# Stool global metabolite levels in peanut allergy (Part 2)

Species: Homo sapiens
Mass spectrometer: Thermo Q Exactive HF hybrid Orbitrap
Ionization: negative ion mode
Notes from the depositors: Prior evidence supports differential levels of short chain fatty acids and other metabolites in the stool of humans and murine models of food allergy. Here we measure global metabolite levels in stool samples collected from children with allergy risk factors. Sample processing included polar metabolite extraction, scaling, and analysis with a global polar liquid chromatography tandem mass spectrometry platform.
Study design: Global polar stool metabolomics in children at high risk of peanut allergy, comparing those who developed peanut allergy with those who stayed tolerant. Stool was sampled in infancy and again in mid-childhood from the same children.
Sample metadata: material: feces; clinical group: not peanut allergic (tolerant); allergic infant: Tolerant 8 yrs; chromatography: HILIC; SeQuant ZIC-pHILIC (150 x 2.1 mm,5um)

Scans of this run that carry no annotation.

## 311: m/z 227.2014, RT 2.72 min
227.2019 999

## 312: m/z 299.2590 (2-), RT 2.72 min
185.0065 6
299.2600 999

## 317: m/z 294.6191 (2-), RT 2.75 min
79.9563 277
80.9642 23
106.9799 25
121.0650 9
124.0062 12
149.0601 58
178.0179 8
229.0179 42
294.6199 999
300.3290 6
318.1738 6
360.2223 86

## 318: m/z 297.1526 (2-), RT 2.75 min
79.9562 35
119.0493 76
183.0118 444
197.0278 22
253.2534 16
297.1545 999

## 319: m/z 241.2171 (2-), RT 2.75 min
79.9563 85
149.0602 25
229.0178 13
241.2176 999
253.2181 19

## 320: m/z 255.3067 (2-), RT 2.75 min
255.2335 999

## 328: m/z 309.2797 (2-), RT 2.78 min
79.9564 18
96.9591 19
300.3748 5
309.2807 999

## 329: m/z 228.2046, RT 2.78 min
228.2053 999

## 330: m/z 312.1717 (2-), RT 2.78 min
79.9563 31
119.0493 41
120.0527 33
170.0039 9
183.0119 208
184.0152 174
197.0275 13
198.0304 13
312.1726 999

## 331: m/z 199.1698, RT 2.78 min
199.1703 999

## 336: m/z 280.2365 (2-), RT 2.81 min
79.9565 8
96.9590 13
280.2371 999

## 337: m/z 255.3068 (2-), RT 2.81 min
255.2334 999

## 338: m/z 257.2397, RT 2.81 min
81.0336 28
83.0493 130
127.0391 7
145.0500 5
257.2397 999

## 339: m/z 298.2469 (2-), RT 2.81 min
79.9564 10
119.0491 12
120.0528 9
183.0119 61
184.0151 58
254.2577 7
296.2606 19
298.2471 999
300.3754 6

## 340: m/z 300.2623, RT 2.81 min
79.9563 21
96.9592 23
282.2522 6
300.2632 999

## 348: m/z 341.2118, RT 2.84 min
79.9564 8
106.0415 32
107.0491 10
119.0494 164
121.0287 43
133.0651 44
183.0113 12
184.0140 12
185.0066 33
267.2699 40
295.2063 14
297.2229 377
341.2130 999

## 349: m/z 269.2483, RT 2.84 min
79.9561 11
269.2488 999

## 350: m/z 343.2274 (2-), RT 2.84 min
58.9388 5
59.0124 5
79.9559 25
92.0256 14
93.0334 6
106.0415 33
107.0489 7
119.0494 144
121.0287 57
133.0652 43
220.1457 5
263.1670 39
299.2385 427
300.3714 10
343.2282 999

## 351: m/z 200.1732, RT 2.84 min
200.1737 999

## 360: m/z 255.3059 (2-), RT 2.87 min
255.2335 999

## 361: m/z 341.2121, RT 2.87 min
79.9562 7
92.0253 12
96.9586 5
106.0415 27
107.0488 6
119.0493 164
121.0284 38
133.0650 48
183.0107 15
184.0131 6
185.0065 39
267.2694 64
281.2483 5
295.2061 16
297.2229 359
297.2821 11
341.2129 999

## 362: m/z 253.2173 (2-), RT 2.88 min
253.2177 999

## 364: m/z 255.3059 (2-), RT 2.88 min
255.2334 999

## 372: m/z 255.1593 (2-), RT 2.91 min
255.2335 999

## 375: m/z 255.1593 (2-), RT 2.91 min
255.2334 999

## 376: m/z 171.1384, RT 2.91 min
171.1386 999

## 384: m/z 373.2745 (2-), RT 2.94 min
79.9564 7
119.0496 8
255.2323 7
285.2229 13
311.1682 5
311.2042 7
329.2136 13
373.2755 999

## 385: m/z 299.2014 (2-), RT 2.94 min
281.2503 108
299.2055 999

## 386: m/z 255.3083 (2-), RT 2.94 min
255.2335 999

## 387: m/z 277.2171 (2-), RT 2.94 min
77.9462 6
79.9564 153
80.1393 5
96.9589 20
121.0289 45
127.1118 6
134.0365 20
163.0755 15
277.2177 999
